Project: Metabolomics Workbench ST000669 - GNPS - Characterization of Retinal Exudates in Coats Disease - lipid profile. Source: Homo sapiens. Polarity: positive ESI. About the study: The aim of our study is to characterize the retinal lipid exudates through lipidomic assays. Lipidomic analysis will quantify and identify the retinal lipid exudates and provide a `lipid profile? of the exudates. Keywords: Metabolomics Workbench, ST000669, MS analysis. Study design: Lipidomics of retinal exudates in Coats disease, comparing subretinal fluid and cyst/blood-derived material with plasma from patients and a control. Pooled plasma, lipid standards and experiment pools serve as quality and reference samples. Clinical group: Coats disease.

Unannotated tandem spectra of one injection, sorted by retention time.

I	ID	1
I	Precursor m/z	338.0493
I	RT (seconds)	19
mz	I(rel)
71.0343	161
88.0596	168
177.0333	979
179.0304	1000
230.0334	46
232.0307	77
285.0312	127

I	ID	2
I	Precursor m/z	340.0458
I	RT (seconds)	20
mz	I(rel)
71.0384	129
73.0348	64
88.0643	120
90.0614	64
177.0426	329
179.0401	1000
181.0372	342
232.0419	56
285.0468	45
287.0428	108

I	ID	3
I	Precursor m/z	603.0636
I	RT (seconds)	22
mz	I(rel)
135.0030	544
217.0053	104
220.9050	105
244.9520	194
260.9317	143
262.9178	111
273.0967	117
274.9620	202
291.1131	814
299.0099	1000
307.1003	155
316.7799	105
335.1014	339
388.7148	116
438.9717	346
444.8751	99
463.0070	355
515.2428	107
520.7944	108
520.9708	638
541.2210	110
559.2293	979

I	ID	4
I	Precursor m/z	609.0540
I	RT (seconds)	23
mz	I(rel)
104.9912	142
150.9752	154
186.9955	309
244.9529	1000
246.9521	577
268.9983	571
304.9072	267
362.9556	212
384.9076	286
384.9260	245
386.9116	404
408.9606	140
410.9509	169
444.8699	846
466.9160	521
468.7549	120
468.9144	928
490.9483	231
526.8672	155
526.8909	128
526.9678	143
549.1487	163

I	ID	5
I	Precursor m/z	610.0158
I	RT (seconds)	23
mz	I(rel)
112.8947	261
114.8945	219
186.9940	224
202.9627	272
244.9540	554
258.8225	175
260.9339	88
268.9916	268
270.0123	90
276.8971	91
355.0727	77
445.8684	58
448.6607	780
449.0599	58
469.8938	59
494.2933	1000
572.1407	196

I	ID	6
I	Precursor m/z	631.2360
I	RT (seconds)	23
mz	I(rel)
112.8956	74
138.9384	76
186.9951	101
244.9532	296
268.9986	236
284.9754	104
286.9690	91
299.1373	444
302.9469	117
315.0985	96
384.9239	79
408.9594	192
466.9226	324
466.9542	81
490.9617	207
513.2117	256
548.9253	97
548.9578	109
571.2049	72
613.2241	159
621.2021	82
631.2369	1000

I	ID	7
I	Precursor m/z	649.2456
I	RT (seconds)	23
mz	I(rel)
112.8972	396
136.9388	363
260.9250	764
262.9254	720
268.9938	307
284.9670	419
292.8761	421
299.1356	543
300.1338	400
300.9464	335
402.8850	394
424.9323	384
468.9367	349
484.8905	1000
506.9290	331
507.2521	473
508.9357	347
513.2054	385
566.9081	300
589.2149	340
589.2507	966
631.2511	334

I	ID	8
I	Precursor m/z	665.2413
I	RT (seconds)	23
mz	I(rel)
136.9389	113
218.9425	115
260.9250	209
262.9269	112
276.9005	266
278.9007	368
284.9728	108
292.8787	124
294.8754	110
300.9487	132
320.9198	113
336.8589	116
418.8632	176
500.8657	475
508.9172	117
522.9083	110
523.2186	149
582.8704	145
605.2294	1000
627.2200	133
647.2404	202
665.2405	376

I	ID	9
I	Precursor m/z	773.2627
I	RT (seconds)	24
mz	I(rel)
112.8971	398
136.9384	483
166.9456	420
218.9453	509
234.9195	446
270.8240	414
278.9023	358
283.1084	1000
292.8737	673
299.1411	629
300.9427	571
316.9226	639
330.9489	780
475.1353	965
480.9323	440
675.0427	472
690.9421	377
695.1108	454
713.1077	956
713.1409	894
737.0776	389
773.2706	995

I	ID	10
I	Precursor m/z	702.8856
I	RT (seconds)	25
mz	I(rel)
112.8950	281
136.9394	420
218.9426	342
234.9169	454
276.9012	662
284.9726	186
292.8741	756
300.9467	411
308.8493	238
310.8486	391
316.9205	367
332.8923	250
440.9049	474
456.8822	254
464.9539	188
506.7997	539
522.9116	420
538.8835	670
546.9612	157
604.7776	669
643.1902	606
702.8906	1000

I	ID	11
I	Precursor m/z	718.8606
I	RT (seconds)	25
mz	I(rel)
112.8956	183
136.9403	180
218.9426	181
234.9163	158
276.9014	355
292.8758	680
300.9464	282
316.9200	269
332.8932	107
374.8813	91
382.9440	98
440.9081	194
456.8809	389
472.8548	109
480.9285	94
538.8825	538
554.8594	435
562.9320	159
620.8909	300
636.8571	90
659.1597	304
718.8654	1000

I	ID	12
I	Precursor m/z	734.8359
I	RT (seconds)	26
mz	I(rel)
112.8960	114
136.9402	142
218.9429	135
234.9180	127
276.9015	184
292.8765	717
300.9456	167
316.9203	250
332.8954	60
398.9261	89
456.8836	329
472.8553	299
480.9237	125
496.8941	76
538.8826	194
554.8569	505
570.8308	207
578.9027	116
594.8796	58
636.8593	273
652.8361	86
734.8349	1000

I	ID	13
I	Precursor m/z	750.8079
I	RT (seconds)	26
mz	I(rel)
112.8957	114
136.9406	132
218.9432	123
234.9169	158
292.8744	875
300.9455	122
308.8492	128
316.9199	304
332.8939	99
398.9218	82
414.8967	81
456.8805	172
472.8564	515
488.8250	147
496.9002	106
554.8603	435
570.8319	518
578.9069	96
586.8079	107
594.8778	78
652.8362	382
750.8122	1000

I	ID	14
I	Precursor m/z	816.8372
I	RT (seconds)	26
mz	I(rel)
136.9392	95
218.9435	85
234.9172	111
276.9008	149
292.8756	450
300.9460	145
316.9199	233
332.8939	83
440.9111	96
456.8820	232
472.8517	133
480.9236	136
496.8980	81
538.8807	265
554.8576	322
620.8850	110
636.8641	290
652.8336	128
697.1063	192
718.8642	367
734.8420	88
816.8380	1000

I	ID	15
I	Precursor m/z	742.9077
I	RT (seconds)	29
mz	I(rel)
136.9393	204
218.9428	255
234.9171	198
284.9722	93
292.8765	63
300.9474	496
316.9205	484
332.8923	141
382.9517	140
398.9233	244
414.8925	95
464.9507	403
480.9274	475
496.9005	129
546.9513	228
562.9291	691
578.9023	460
594.8882	61
610.8370	61
644.9420	246
683.1525	75
742.9105	1000

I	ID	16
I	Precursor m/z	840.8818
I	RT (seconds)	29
mz	I(rel)
136.9400	90
218.9432	145
234.9175	96
284.9711	101
300.9460	269
316.9210	309
332.8890	89
382.9535	55
398.9203	117
414.8933	81
464.9527	181
480.9238	325
496.8988	206
546.9600	54
562.9296	428
578.9075	330
660.8815	78
660.9164	203
676.8825	130
721.0640	46
742.9131	233
840.8798	1000

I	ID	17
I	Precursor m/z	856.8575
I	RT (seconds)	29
mz	I(rel)
136.9396	86
218.9436	112
234.9163	123
300.9444	198
316.9174	421
332.8916	111
382.9531	51
398.9223	127
414.8984	81
425.1302	70
464.9517	67
480.9249	394
496.8979	260
512.8779	85
562.9276	105
578.9006	453
594.8770	199
660.8987	159
660.9324	45
676.8790	269
758.8750	346
856.8523	1000

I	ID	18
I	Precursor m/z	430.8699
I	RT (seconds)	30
mz	I(rel)
136.9406	780
234.9170	1000
332.8933	718
370.8479	51
430.8717	140

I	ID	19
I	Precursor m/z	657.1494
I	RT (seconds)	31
mz	I(rel)
168.0891	22
294.9353	33
296.9145	22
345.0404	102
376.9350	42
389.0290	127
392.9113	17
394.8948	19
394.9107	17
416.8661	62
425.1344	370
427.1471	36
535.1086	48
558.8520	20
558.8887	20
570.8316	16
596.8325	82
597.3552	21
613.1625	109
621.1860	22
639.1161	22
657.1530	1000

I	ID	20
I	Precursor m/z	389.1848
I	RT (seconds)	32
mz	I(rel)
77.0420	151
105.0721	794
106.0764	1000
107.0770	71
133.1017	158
136.9408	80
147.1203	167
149.0981	126
225.1683	155
241.1118	107
256.1212	55
283.1049	115
291.0754	264
291.1377	117
307.1409	361
312.1987	121
335.2388	189
345.0292	255
353.2369	258
353.2547	290
354.2647	291
372.2297	132

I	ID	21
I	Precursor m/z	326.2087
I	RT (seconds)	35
mz	I(rel)
189.0196	49
208.0555	43
209.0623	156
222.0711	58
223.0780	114
244.0316	185
249.0814	230
250.0871	85
258.0489	60
266.1483	50
285.0582	144
289.0533	46
290.1110	188
291.1167	1000
309.0608	94
326.2092	854

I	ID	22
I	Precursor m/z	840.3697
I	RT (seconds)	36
mz	I(rel)
425.1357	279
426.1386	252
453.1667	950
454.1707	1000

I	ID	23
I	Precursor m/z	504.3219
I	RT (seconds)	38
mz	I(rel)
88.1129	261
89.1155	109
90.0943	12
90.1210	23
119.0849	27
135.0833	13
384.1087	21
415.2004	11
415.2271	11
416.2137	18
417.2231	19
433.3719	11
451.3282	16
469.3492	24
487.2348	89
487.3475	12
487.3694	12
504.3220	1000

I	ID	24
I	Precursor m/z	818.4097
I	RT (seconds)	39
mz	I(rel)
119.0849	131
281.1366	57
387.1785	270
404.2067	150
415.2108	1000
432.2376	554
818.4084	218

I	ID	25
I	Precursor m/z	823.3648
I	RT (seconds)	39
mz	I(rel)
409.1590	238
437.1924	1000
453.1674	115
823.3638	239

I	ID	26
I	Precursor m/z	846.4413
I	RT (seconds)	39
mz	I(rel)
119.0856	142
135.0807	53
281.1386	107
415.2090	1000
432.2354	394
846.4360	142

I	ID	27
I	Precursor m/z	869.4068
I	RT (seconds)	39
mz	I(rel)
453.1665	423
454.1703	613
455.1673	1000

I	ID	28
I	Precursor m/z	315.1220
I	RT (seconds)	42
mz	I(rel)
77.0403	45
98.9739	50
105.0342	197
149.0602	1000
194.9695	66
227.1201	107
240.0935	118
255.1134	239
280.2357	69
287.1360	40
297.1250	107
315.1202	87

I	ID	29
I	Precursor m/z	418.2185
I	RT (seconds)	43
mz	I(rel)
91.0549	30
107.0849	71
108.0920	39
119.0849	747
120.0886	607
121.0931	179
122.0970	41
133.0653	70
135.0816	43
136.0832	57
249.1083	81
267.1237	48
281.1432	39
337.2803	40
383.3096	31
418.2185	1000

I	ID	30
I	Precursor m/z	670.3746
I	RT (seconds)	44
mz	I(rel)
119.0853	162
165.0679	44
167.0854	955
256.1688	1000
256.2293	114
281.1404	55
415.2091	632
432.2379	283
670.3715	222

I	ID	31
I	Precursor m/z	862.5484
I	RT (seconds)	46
mz	I(rel)
119.0855	103
281.1375	60
415.2114	1000
432.2378	340
845.5179	56
862.5453	130

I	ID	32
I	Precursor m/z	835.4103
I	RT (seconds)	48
mz	I(rel)
421.2198	1000
437.1931	115
835.4214	456

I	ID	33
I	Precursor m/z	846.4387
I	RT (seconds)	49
mz	I(rel)
119.0861	111
281.1389	67
415.2114	1000
432.2380	286
846.4407	113

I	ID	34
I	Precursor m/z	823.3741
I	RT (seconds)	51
mz	I(rel)
409.1703	433
415.2059	50
416.2148	52
437.1935	1000
438.1980	66
439.2080	64
453.1637	136
454.1687	120
455.1665	159
823.3766	457

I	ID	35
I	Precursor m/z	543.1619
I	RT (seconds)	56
mz	I(rel)
129.1023	38
338.0270	47
414.0626	33
437.1942	208
469.1210	66
470.1194	238
483.1622	39
487.1030	452
525.4031	23
526.1828	374
543.1657	1000

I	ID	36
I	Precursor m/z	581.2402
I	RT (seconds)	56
mz	I(rel)
241.0978	182
283.1080	1000
295.1080	97
581.2377	392

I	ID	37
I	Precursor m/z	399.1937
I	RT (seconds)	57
mz	I(rel)
83.0495	52
119.0860	158
129.0708	45
175.0179	42
227.0454	118
256.9646	232
283.1072	78
287.0681	242
338.9624	352
343.1302	1000
356.9791	52
399.1913	599

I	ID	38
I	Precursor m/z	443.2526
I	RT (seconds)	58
mz	I(rel)
59.0624	503
119.0828	60
135.0794	58
147.1145	26
256.9631	21
256.9731	21
263.1305	27
272.0490	29
296.9606	36
322.9978	29
339.0138	85
357.0135	35
361.3486	42
371.3394	20
382.2082	67
383.1932	26
389.3380	364
398.2094	32
407.3564	149
425.3653	33
443.2533	1000

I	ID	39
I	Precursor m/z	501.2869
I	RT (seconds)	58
mz	I(rel)
59.0626	1000
59.0757	220
102.1291	375
119.0886	316
135.0766	170
161.1351	143
264.1149	110
357.2775	127
369.1525	130
381.1335	132
381.2273	176
402.3448	305
419.1761	104
419.2132	380
431.3239	105
441.1175	874
445.1552	142
448.3382	357
457.1812	228
466.3619	595
483.3705	315
484.3697	439

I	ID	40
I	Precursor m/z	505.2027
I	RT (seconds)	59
mz	I(rel)
120.0935	74
137.0724	79
153.1273	76
171.1380	134
281.1703	89
282.2503	123
299.2613	61
300.2730	137
337.0059	229
337.0257	347
371.2489	68
393.0858	1000
437.3788	129
445.2178	130
447.1257	74
449.1487	659
469.3009	127
470.3363	76
487.3262	58
487.3863	58
488.2785	78
488.4048	136

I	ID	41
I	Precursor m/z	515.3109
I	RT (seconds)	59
mz	I(rel)
59.0624	140
100.1137	7
119.0879	9
120.0906	6
455.1355	6
455.3094	33
457.2637	8
479.3485	7
480.3745	21
498.3669	12
515.3096	1000

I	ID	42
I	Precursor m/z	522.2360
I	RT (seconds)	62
mz	I(rel)
260.9922	51
337.0233	107
393.0852	387
449.1490	1000
505.2165	137
522.2382	140

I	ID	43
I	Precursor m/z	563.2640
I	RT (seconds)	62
mz	I(rel)
59.0626	135
437.2092	12
443.2545	16
466.3877	12
485.2892	17
503.1350	22
503.2363	30
503.3036	121
505.2170	17
505.2964	17
545.3984	18
546.2656	18
563.2686	1000

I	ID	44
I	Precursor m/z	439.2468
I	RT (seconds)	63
mz	I(rel)
88.1131	65
119.0872	1000
127.0993	231
133.0637	287
133.1039	66
214.9545	328
239.1490	243
256.9655	215
258.9614	185
261.1130	257
263.1293	130
286.2159	78
305.1805	227
316.8983	102
318.9794	103
338.2113	148
379.2148	157
386.3172	203
403.3420	461
421.3215	361
422.3226	142
422.3456	236

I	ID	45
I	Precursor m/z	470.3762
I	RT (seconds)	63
mz	I(rel)
88.1155	64
102.1292	114
273.2576	87
279.2333	77
281.2426	97
291.2703	87
353.3190	62
375.3273	73
389.3412	834
392.3658	117
399.3169	123
407.3424	172
410.1874	96
416.3571	76
417.3351	727
426.1921	160
429.1495	60
434.3705	68
435.3457	795
452.3660	59
453.3556	842
470.3700	1000

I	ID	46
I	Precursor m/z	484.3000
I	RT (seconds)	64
mz	I(rel)
88.1133	154
133.0880	46
279.2338	40
291.2323	45
319.2254	46
327.2017	130
347.2934	44
371.3258	44
385.3400	51
389.3393	110
395.3320	66
403.3553	487
413.3426	434
421.3691	131
431.3517	837
449.3631	640
467.3711	1000
484.3029	288

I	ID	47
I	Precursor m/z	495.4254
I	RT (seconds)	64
mz	I(rel)
59.0630	140
184.0722	111
216.9574	41
219.1802	14
256.9609	15
331.1690	17
374.9330	65
402.3347	18
420.3397	25
435.1541	88
435.2123	77
435.2471	13
437.1926	32
437.3451	32
437.3706	213
459.3739	20
460.3348	26
460.3584	20
477.2767	27
477.3621	40
478.3645	49
495.4227	1000

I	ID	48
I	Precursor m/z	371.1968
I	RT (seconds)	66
mz	I(rel)
59.0619	1000
185.1305	40
268.2575	40
311.1911	56
315.1208	44
371.1974	279

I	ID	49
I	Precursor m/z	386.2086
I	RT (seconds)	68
mz	I(rel)
57.0739	53
119.0868	62
131.0861	50
133.0644	65
157.1015	80
159.0802	163
173.0971	70
173.1323	177
185.1356	59
187.1122	69
200.1157	61
201.1235	91
215.1432	378
219.1355	211
291.2123	49
313.1215	1000
323.2223	52
327.0771	52
351.2998	113
369.1780	548
369.2122	65
386.2108	313

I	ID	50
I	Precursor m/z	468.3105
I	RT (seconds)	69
mz	I(rel)
104.1077	38
184.0729	274
239.1498	30
279.2338	34
283.1744	54
285.2430	24
387.3203	56
387.3366	14
397.3038	27
397.3209	15
408.2238	42
414.3413	25
415.3228	156
427.3653	25
432.3606	32
433.3276	124
450.2858	60
450.3560	45
450.3743	16
451.2772	16
451.3405	169
468.3068	1000

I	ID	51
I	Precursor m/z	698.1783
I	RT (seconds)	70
mz	I(rel)
521.1371	165
594.1669	233
638.1554	1000
656.1683	362
698.1794	537

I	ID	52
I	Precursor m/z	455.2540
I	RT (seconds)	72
mz	I(rel)
59.0618	1000
401.3444	301
419.3533	103
438.3441	147
455.2536	865

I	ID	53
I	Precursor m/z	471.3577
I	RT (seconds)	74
mz	I(rel)
59.0625	1000
436.3394	42
471.3569	927

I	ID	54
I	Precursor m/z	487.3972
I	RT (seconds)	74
mz	I(rel)
88.1190	72
119.0879	56
123.0775	56
263.1616	162
392.3501	50
406.3657	385
406.3980	231
413.3104	517
416.3552	408
416.3672	52
427.2397	210
434.3439	212
434.3738	1000
452.3495	54
452.3684	81
452.3847	352
469.3826	55
470.3898	221
487.3931	309

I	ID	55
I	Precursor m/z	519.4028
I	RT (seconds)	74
mz	I(rel)
95.0883	38
194.1649	72
256.9594	250
323.2732	183
338.9589	96
389.3377	205
398.9641	78
398.9822	78
415.2003	159
416.2208	119
449.1538	110
457.2712	180
459.0666	111
459.2813	250
459.3706	83
465.3658	140
483.3596	214
484.2288	57
501.3503	58
501.3954	515
502.2655	29
519.4085	1000

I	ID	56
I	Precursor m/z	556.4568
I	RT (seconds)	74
mz	I(rel)
223.1687	78
317.2679	43
379.2779	54
467.3806	51
485.3984	108
503.4066	354
521.4172	1000
539.4250	477

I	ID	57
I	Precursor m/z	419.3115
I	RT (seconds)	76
mz	I(rel)
149.0238	39
298.9655	15
363.1786	11
383.3160	22
384.3156	37
401.2964	29
401.3473	35
419.3123	1000

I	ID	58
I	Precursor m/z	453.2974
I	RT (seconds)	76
mz	I(rel)
59.0638	46
133.0939	92
134.0906	46
145.0872	96
162.1329	76
163.1030	76
239.1486	61
400.3099	119
400.3310	1000
417.3329	162
417.3632	122
417.3754	41
435.2893	580
435.3485	249
435.3849	249
436.3521	166
453.2960	85

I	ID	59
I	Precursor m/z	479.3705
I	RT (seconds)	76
mz	I(rel)
419.1846	136
419.3116	1000
437.3239	436
438.3040	86
451.2033	54
461.3590	50
479.3706	672

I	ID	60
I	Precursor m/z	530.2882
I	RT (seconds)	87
mz	I(rel)
103.0405	49
133.1029	31
155.1429	32
197.1443	38
203.1774	38
225.1133	31
225.1848	41
233.1730	46
261.2105	56
279.2292	52
281.2448	53
317.2734	42
330.2817	66
389.2702	696
410.1731	60
459.3802	46
477.4009	40
495.3831	34
495.4088	42
513.2905	36
513.4203	109
530.2874	1000

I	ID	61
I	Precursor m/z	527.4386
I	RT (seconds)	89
mz	I(rel)
59.0629	455
215.1244	18
492.3890	74
493.1409	28
527.4398	1000

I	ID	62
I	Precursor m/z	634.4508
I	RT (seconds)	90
mz	I(rel)
88.1124	10
89.0592	18
133.0861	31
177.1089	20
247.2030	30
291.2316	48
335.2573	15
399.3187	14
437.2687	13
438.2674	12
455.2658	12
499.1577	21
514.3216	58
558.1685	18
574.3434	49
617.1773	238
617.3940	10
617.4216	139
634.4492	1000

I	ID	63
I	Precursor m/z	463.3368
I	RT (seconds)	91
mz	I(rel)
88.1103	15
163.1470	20
183.0964	110
211.1241	29
211.1518	17
239.1638	70
247.1644	37
303.2308	101
422.3341	61
427.3611	24
428.3128	73
430.0833	33
445.3218	75
446.1173	33
446.3194	25
463.3369	1000
